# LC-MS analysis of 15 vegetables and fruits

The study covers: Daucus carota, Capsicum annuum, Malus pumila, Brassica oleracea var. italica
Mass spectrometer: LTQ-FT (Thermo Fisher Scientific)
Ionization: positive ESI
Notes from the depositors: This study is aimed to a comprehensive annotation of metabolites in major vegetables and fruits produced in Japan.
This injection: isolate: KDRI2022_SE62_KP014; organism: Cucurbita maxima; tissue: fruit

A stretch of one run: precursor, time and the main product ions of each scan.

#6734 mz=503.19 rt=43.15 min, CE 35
160.89   4.7
175.03   3.8
187.19   3.8
216.83   3.8
291.17   4.8
309.40   2.9
311.03   39.2
323.19   100.0
341.21   32.2
422.26   3.2
457.42   2.0
485.08   10.9
486.35   2.9
488.25   2.0

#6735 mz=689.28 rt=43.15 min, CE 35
474.23   2.0
532.16   2.3
613.30   3.1
657.23   100.0
658.39   3.0

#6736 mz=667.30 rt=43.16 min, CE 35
453.35   2.6
510.21   55.2
511.28   100.0
600.21   4.1
608.15   2.2
617.34   2.8
618.34   11.3
631.19   10.7
632.25   31.1
635.28   7.3
636.21   18.5
649.36   5.9
650.21   12.9

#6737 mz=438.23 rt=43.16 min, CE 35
157.11   5.0
162.78   19.3
166.07   4.8
231.14   5.9
236.09   5.6
239.15   5.4
271.09   7.2
276.79   12.4
288.83   34.2
306.96   100.0
315.04   19.1
316.06   10.0
316.96   13.2
323.54   4.4
324.83   5.9
353.21   4.3
357.20   8.5
361.08   90.1
373.29   11.3
374.40   5.7
375.23   6.1
392.18   14.5
393.10   13.9
396.51   4.7
402.31   5.6
420.15   29.4
421.29   5.0
422.94   4.8

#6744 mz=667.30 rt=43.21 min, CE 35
452.30   2.8
498.17   2.1
510.18   100.0
599.30   3.0
617.16   8.7
631.14   26.5
635.23   17.3
649.10   13.2

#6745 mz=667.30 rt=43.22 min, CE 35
452.26   3.2
453.21   3.3
510.24   79.3
511.20   100.0
600.28   3.3
617.28   5.4
618.27   11.3
631.23   13.2
632.24   30.6
635.23   10.0
636.29   18.9
649.25   10.6
650.16   15.1

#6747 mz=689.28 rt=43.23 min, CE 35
474.21   2.4
613.27   3.5
657.21   100.0

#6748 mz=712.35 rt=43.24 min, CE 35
240.02   52.4
315.09   10.0
345.43   7.1
442.23   8.2
443.92   64.4
464.37   12.1
480.81   13.4
505.28   13.1
508.06   59.4
515.77   8.1
520.04   6.1
549.95   23.9
555.43   11.1
606.07   51.5
609.20   11.0
635.66   25.3
644.05   15.8
646.24   6.6
653.01   9.5
661.64   40.8
666.98   13.8
667.61   5.8
670.18   11.4
674.35   17.7
681.34   7.1
692.25   100.0
693.45   8.1
694.24   14.3

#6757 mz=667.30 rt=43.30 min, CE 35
452.25   2.0
453.31   2.4
510.21   62.4
511.22   100.0
600.25   3.6
608.16   2.1
617.16   3.4
618.20   11.4
631.17   11.0
632.28   29.3
635.43   11.4
636.23   19.1
649.11   6.5
650.21   15.8

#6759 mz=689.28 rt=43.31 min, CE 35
474.29   2.4
613.29   2.8
645.43   2.0
657.26   100.0

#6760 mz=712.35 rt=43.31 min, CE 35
205.27   10.3
239.97   68.6
323.17   10.1
346.04   12.9
402.31   8.4
403.32   7.7
444.13   76.8
455.78   27.1
507.72   20.3
508.40   27.3
525.23   16.4
549.77   6.8
564.35   11.7
583.50   13.5
602.37   17.0
603.18   18.7
605.77   22.8
622.91   13.1
625.69   17.4
666.38   10.3
667.37   12.9
674.84   9.5
678.61   30.1
679.48   22.2
684.35   14.0
692.35   100.0
693.90   14.4
694.55   6.2

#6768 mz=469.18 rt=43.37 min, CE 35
326.20   3.3
350.24   7.4
416.28   7.5
434.12   31.9
452.16   100.0

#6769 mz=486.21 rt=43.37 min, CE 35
156.83   3.9
185.04   6.4
220.07   11.8
240.39   11.8
291.23   5.6
311.22   4.1
317.44   3.8
319.05   22.9
328.29   15.2
329.14   8.0
334.82   4.6
347.09   74.1
355.23   22.2
357.45   3.1
382.14   3.6
398.11   3.1
404.38   3.3
414.26   14.6
427.23   3.8
428.26   4.6
440.74   26.9
442.55   7.2
450.27   24.8
454.56   4.1
462.80   24.9
468.29   100.0
469.15   97.1
476.79   8.0

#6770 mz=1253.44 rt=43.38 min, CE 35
514.11   25.8
613.12   16.2
614.08   9.7
714.20   15.7
725.71   12.3
795.89   12.5
841.88   12.9
867.41   27.3
875.69   10.6
890.41   11.7
892.72   11.8
898.37   100.0
971.40   32.5
1052.17   29.6
1099.61   10.8
1147.76   18.3
1154.67   28.8
1159.14   9.0
1171.70   10.7
1172.44   21.3
1199.73   10.0
1220.85   10.4
1224.62   27.2
1227.01   8.3
1227.96   21.0
1229.19   29.9
1238.33   35.9
1239.43   40.5

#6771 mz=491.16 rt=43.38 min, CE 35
347.21   11.3
371.16   3.1
389.13   3.2
429.20   100.0
430.19   4.7
431.14   6.1
473.14   8.7

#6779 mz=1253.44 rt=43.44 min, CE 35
514.00   13.9
612.88   19.4
613.65   20.1
711.43   12.3
714.13   42.7
739.10   9.9
798.80   6.0
821.35   8.9
841.98   12.7
880.16   6.8
898.52   100.0
953.44   8.3
971.33   23.1
1009.97   9.8
1023.66   22.7
1028.16   17.8
1029.74   13.3
1050.57   8.3
1068.76   23.4
1073.66   13.1
1103.06   9.8
1107.09   10.6
1109.63   7.8
1157.89   34.5
1162.62   13.7
1167.47   9.1
1188.47   10.7
1228.05   23.4

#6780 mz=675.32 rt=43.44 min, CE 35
197.05   2.7
230.93   2.9
254.92   2.1
285.39   2.4
313.01   7.3
314.95   3.6
331.11   28.3
349.06   16.8
367.20   8.2
427.12   2.3
429.30   3.7
450.15   2.9
477.14   4.0
511.04   26.3
513.27   19.0
529.12   100.0
617.12   2.4
631.34   6.7
638.85   7.6
639.53   2.9
656.66   11.2
657.38   29.2
658.82   4.4
666.23   4.8

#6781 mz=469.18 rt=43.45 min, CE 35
308.12   2.1
325.17   3.3
326.18   2.5
349.40   5.6
350.22   7.8
408.17   2.4
416.20   7.9
434.15   29.7
452.09   100.0

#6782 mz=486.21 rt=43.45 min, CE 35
203.20   8.3
283.33   18.0
289.12   10.4
291.25   14.5
311.24   9.7
312.23   5.1
324.18   13.3
326.25   5.8
329.22   24.8
335.06   27.1
346.95   40.5
354.41   10.2
355.27   25.4
359.29   9.2
361.32   5.5
365.17   15.1
393.15   7.1
396.94   11.0
405.02   18.4
413.63   8.3
423.73   8.1
439.50   7.4
443.48   8.9
449.73   12.2
450.55   9.5
454.13   13.2
468.24   76.7
469.14   100.0

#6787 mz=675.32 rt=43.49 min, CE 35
239.16   4.3
249.34   2.7
261.28   3.1
267.06   2.2
285.03   2.4
303.05   4.4
313.18   4.3
331.21   25.7
333.22   4.7
349.25   37.8
351.24   2.1
367.17   23.9
459.07   2.7
476.99   3.7
478.27   2.4
492.71   4.0
494.63   3.0
495.35   2.8
511.14   34.8
513.27   14.3
529.21   100.0
573.47   2.0
620.88   3.3
638.86   7.8
656.82   15.5
661.42   2.9

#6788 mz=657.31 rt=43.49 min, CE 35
249.09   9.6
267.15   14.0
272.85   8.4
285.13   14.0
313.15   46.3
315.05   20.3
331.14   100.0
349.08   19.5
351.27   5.3
397.12   5.0
423.24   10.3
431.03   7.8
440.96   15.9
456.95   5.2
459.17   18.9
475.14   9.2
477.13   45.8
492.19   5.2
493.14   31.6
495.28   8.9
511.25   9.6
551.07   6.0
603.05   7.8
620.56   6.1
621.29   16.4
638.27   14.7
639.14   47.9
640.89   5.7

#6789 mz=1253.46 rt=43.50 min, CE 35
613.20   11.0
696.28   13.2
709.30   18.8
714.53   12.5
735.47   11.4
816.31   5.8
824.30   8.0
842.32   15.6
898.33   100.0
899.61   9.8
944.15   6.0
971.39   47.9
972.26   5.3
996.86   9.9
1027.51   28.9
1091.19   7.6
1098.57   30.7
1148.10   27.6
1176.29   6.6
1184.46   24.9
1186.49   26.3
1197.74   5.0
1219.09   15.5
1232.29   37.8
1234.87   9.2
1235.70   67.7
1237.07   9.1
1239.65   6.3

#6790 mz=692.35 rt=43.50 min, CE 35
239.17   2.5
267.30   2.5
273.02   2.6
313.10   3.0
315.23   2.5
330.92   9.5
349.31   3.5
367.28   6.7
441.18   8.1
459.11   2.8
476.94   18.9
529.36   7.0
572.23   3.6
574.34   2.5
582.66   2.9
602.29   10.4
603.19   3.5
619.43   5.5
620.78   15.7
635.26   3.0
638.83   43.1
648.38   7.8
655.12   3.2
656.14   16.5
657.01   100.0
660.41   3.9
674.42   17.9
675.17   27.7

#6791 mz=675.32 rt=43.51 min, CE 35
213.19   6.5
304.23   8.9
318.08   5.0
331.95   44.6
333.16   5.2
349.20   18.7
350.18   22.8
351.16   7.0
367.00   9.8
368.17   15.6
478.55   6.6
494.36   13.3
495.78   11.0
496.39   5.7
502.28   8.1
511.37   20.5
512.25   25.7
514.40   24.8
529.62   37.5
530.26   100.0
537.23   6.0
579.54   5.1
591.75   7.2
628.53   5.0
633.17   8.5
647.85   14.7
651.84   19.3
657.90   26.9

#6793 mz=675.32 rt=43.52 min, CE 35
267.07   2.5
285.11   6.7
315.23   3.3
331.16   31.3
333.41   2.3
349.20   37.8
351.24   7.0
367.16   23.2
441.15   2.1
458.90   3.4
476.71   2.9
477.38   2.2
495.25   4.8
497.53   2.0
511.18   14.9
513.25   7.4
529.24   100.0
590.83   2.5
629.33   2.4
638.63   6.4
656.48   6.1
657.29   10.6

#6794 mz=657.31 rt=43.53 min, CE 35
239.34   5.9
257.01   5.1
266.99   20.6
272.64   4.9
285.23   15.9
295.18   6.9
297.36   4.3
308.86   8.4
313.17   51.9
315.19   14.6
331.21   100.0
349.13   11.5
423.17   7.0
431.25   6.5
441.21   11.2
459.00   27.6
475.19   6.7
476.64   16.7
477.24   30.9
493.11   33.3
495.10   23.0
511.10   30.5
523.54   4.5
602.92   13.0
620.84   17.0
638.24   10.4
638.90   62.1
639.62   6.6

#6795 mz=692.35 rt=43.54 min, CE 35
285.34   2.2
315.29   2.1
331.12   13.8
349.27   7.9
367.14   3.0
415.35   2.6
476.95   6.4
492.88   7.1
495.05   5.6
511.20   3.5
520.99   2.5
529.12   6.8
577.01   3.2
582.73   2.1
585.06   2.7
602.28   2.1
602.99   6.0
621.06   8.3
626.58   3.1
638.31   10.3
638.95   28.6
656.28   19.4
657.00   100.0
674.36   10.1
675.10   37.2

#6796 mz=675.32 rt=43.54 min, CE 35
244.41   5.9
249.24   5.2
258.22   9.1
305.11   6.6
309.21   5.8
332.23   15.0
332.99   5.0
349.29   17.2
350.29   23.1
353.06   7.1
368.07   18.1
398.54   6.6
460.30   7.8
484.45   5.7
496.06   6.9
511.01   17.0
512.17   21.2
514.07   8.6
529.19   32.9
530.25   100.0
548.14   6.1
588.25   8.9
613.30   6.5
631.37   7.2
643.30   11.5
658.07   19.6
664.73   8.9
667.84   13.0

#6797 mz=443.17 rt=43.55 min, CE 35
130.85   2.1
144.95   6.6
156.99   11.8
175.10   3.3
186.97   10.6
251.11   64.9
263.04   100.0
275.21   5.1
281.10   22.6
293.21   2.0
304.95   2.3
329.20   2.2
377.23   4.9
395.17   5.5
413.12   4.1
425.14   37.3

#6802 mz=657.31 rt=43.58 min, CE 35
237.10   5.1
257.25   8.7
267.16   16.7
272.70   5.6
275.18   4.3
285.06   25.1
295.35   6.1
308.99   4.1
313.14   65.7
315.18   23.4
331.16   100.0
349.19   11.2
431.19   6.5
441.05   24.0
459.24   26.9
474.99   4.3
477.11   47.1
492.56   7.6
493.19   20.5
495.21   12.7
511.09   21.5
602.34   11.4
603.34   12.1
621.07   17.0
638.23   5.2
638.99   98.8
639.63   6.5
644.72   8.0

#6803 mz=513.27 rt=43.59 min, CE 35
189.09   17.4
234.13   17.0
252.07   40.1
269.26   16.6
283.23   24.5
285.23   34.0
289.24   15.1
296.68   11.8
305.10   49.0
315.06   37.9
331.02   14.4
335.24   40.7
349.16   50.5
358.46   15.7
365.71   38.1
366.72   23.6
384.27   33.4
391.20   29.6
441.31   50.2
448.87   23.7
451.09   17.1
459.03   15.1
468.43   16.4
469.28   100.0
492.93   98.0
495.26   52.3
496.34   50.6
504.51   28.9

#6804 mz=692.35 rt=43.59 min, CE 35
238.98   2.1
313.07   2.7
315.13   4.4
330.97   11.2
349.04   5.8
367.13   2.6
441.00   4.4
458.64   4.6
477.06   10.6
492.74   4.7
494.95   3.9
510.83   2.4
529.10   7.5
543.59   2.6
585.15   2.3
602.92   13.9
620.80   3.2
638.78   34.8
656.23   9.3
656.84   100.0
657.46   6.8
674.35   18.4
675.15   30.4

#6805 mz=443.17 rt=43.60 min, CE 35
144.92   7.8
156.97   8.9
186.99   15.1
251.07   72.7
261.06   2.8
263.18   100.0
275.16   5.2
281.05   29.6
293.14   2.6
305.13   3.6
317.15   2.4
377.17   7.5
395.24   3.0
407.05   3.2
413.16   2.9
425.15   44.1

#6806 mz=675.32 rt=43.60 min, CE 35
302.21   5.0
304.25   3.8
331.51   8.1
332.26   17.1
333.59   4.8
344.20   5.0
345.15   4.8
349.22   8.1
350.20   20.0
367.00   4.3
368.20   20.4
460.49   3.6
478.26   4.1
494.35   7.0
496.34   7.1
510.89   9.8
512.27   14.7
513.40   7.3
514.24   3.9
520.53   5.0
529.17   17.6
530.25   100.0
585.96   4.2
633.70   10.8
639.89   10.6
644.38   5.0
657.38   9.8
658.20   19.7

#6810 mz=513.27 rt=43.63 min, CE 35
177.00   9.8
182.90   13.8
201.24   11.3
245.11   17.5
259.29   9.6
269.25   5.8
275.16   14.3
287.14   18.2
305.05   9.5
314.69   19.6
331.05   29.7
333.24   16.5
349.04   10.1
351.32   59.4
366.43   19.7
369.38   4.7
397.39   7.0
409.47   7.4
431.80   38.7
441.48   9.5
454.04   16.5
459.15   14.7
469.19   41.9
477.35   8.5
493.09   70.5
495.09   100.0

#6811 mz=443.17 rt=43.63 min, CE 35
131.01   2.4
144.97   8.3
156.89   10.7
168.99   5.9
174.91   5.9
187.03   11.4
251.11   70.3
263.05   100.0
275.20   6.8
281.13   21.7
293.09   3.1
317.11   3.6
359.15   4.0
377.07   7.7
395.19   3.9
413.22   2.4
425.11   44.7

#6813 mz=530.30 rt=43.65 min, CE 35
205.28   6.0
242.36   5.5
251.40   4.9
258.04   6.7
267.48   13.8
268.20   10.3
271.24   6.9
286.16   8.1
287.18   6.2
305.22   36.3
313.17   18.2
314.06   30.3
331.17   9.5
332.23   19.2
349.52   13.6
350.23   53.1
351.05   62.3
368.27   41.4
383.32   8.6
398.18   5.5
416.91   10.0
473.29   5.1
494.09   20.7
511.87   10.4
512.75   100.0
513.38   14.1
521.05   10.2
521.84   12.0

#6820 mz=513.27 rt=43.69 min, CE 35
275.35   15.8
287.14   25.0
298.99   23.8
304.83   35.6
305.45   68.6
320.29   48.7
329.21   69.9
330.82   27.7
351.27   54.3
366.45   22.4
372.00   61.9
381.07   35.6
384.15   30.5
408.93   22.4
410.66   21.1
427.58   25.0
438.11   32.9
442.96   18.4
451.32   25.3
462.07   38.2
469.31   64.4
470.43   40.8
476.48   58.1
477.52   54.2
492.95   100.0
495.28   48.5
501.48   89.2
512.89   28.2

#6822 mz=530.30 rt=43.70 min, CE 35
199.17   5.6
247.12   5.5
260.46   5.2
286.25   7.1
287.25   15.6
289.18   7.5
296.20   10.5
305.06   61.0
313.16   3.7
314.17   27.5
314.90   4.2
331.49   13.7
332.33   16.8
349.27   21.5
350.17   42.2
351.19   17.2
367.22   10.2
368.32   10.3
383.85   3.9
398.36   6.1
401.12   3.7
456.32   4.7
476.52   3.6
494.16   9.0
498.64   5.2
500.33   4.7
512.37   100.0
516.01   8.2

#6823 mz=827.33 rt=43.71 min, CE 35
647.04   4.2
777.15   22.1
795.17   4.8
809.17   100.0

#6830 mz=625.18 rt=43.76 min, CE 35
317.15   100.0
478.98   17.9

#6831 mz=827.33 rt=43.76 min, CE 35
647.26   5.5
777.18   27.3
795.11   7.0
808.62   7.4
809.27   100.0

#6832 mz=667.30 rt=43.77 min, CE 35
510.24   100.0
599.26   2.4
617.17   2.2
631.29   20.7
635.21   14.6
649.23   3.9

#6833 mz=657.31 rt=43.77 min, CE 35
256.92   30.3
267.39   17.6
313.20   19.5
314.13   58.5
315.23   26.2
331.30   60.8
332.29   64.2
349.51   34.8
350.22   15.0
477.08   20.5
478.02   23.1
494.16   25.8
496.23   16.6
511.16   32.0
518.18   15.3
558.60   18.8
559.31   18.2
567.91   19.8
577.05   29.3
619.12   44.0
620.62   17.4
622.39   20.6
637.86   23.4
639.08   15.7
640.09   100.0
642.77   18.9
645.85   36.0
657.48   25.8

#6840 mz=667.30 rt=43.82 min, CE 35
478.22   2.0
510.19   100.0
631.19   20.9
635.21   13.4
649.22   3.7

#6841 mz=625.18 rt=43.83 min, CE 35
317.17   100.0
479.05   15.2

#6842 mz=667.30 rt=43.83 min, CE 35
510.22   55.8
511.19   100.0
600.12   2.4
618.27   2.8
631.23   7.8
632.16   23.2
635.25   7.7
636.20   13.0
650.20   4.4

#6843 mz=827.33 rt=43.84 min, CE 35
647.15   8.5
665.07   4.2
777.09   11.3
777.71   5.1
795.22   5.0
809.20   100.0

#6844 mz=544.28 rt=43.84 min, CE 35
213.08   2.7
217.12   4.4
237.25   3.7
241.12   15.3
257.09   3.5
258.88   4.3
265.20   4.7
271.30   2.8
273.16   5.5
283.05   20.3
301.07   49.5
318.26   20.0
318.99   100.0
329.02   12.6
347.14   66.3
364.39   24.2
365.00   61.6
525.83   7.6
526.66   22.4

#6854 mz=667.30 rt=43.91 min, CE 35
510.22   100.0
617.16   2.3
631.18   21.1
635.22   13.6
649.22   3.0

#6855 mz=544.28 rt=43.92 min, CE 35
213.16   2.9
241.12   9.9
257.12   2.7
265.01   3.5
271.10   2.3
273.24   2.5
283.07   18.7
301.05   33.1
318.82   100.0
329.09   11.4
347.17   50.3
364.13   11.5
364.92   63.7
525.97   5.8
526.71   17.5
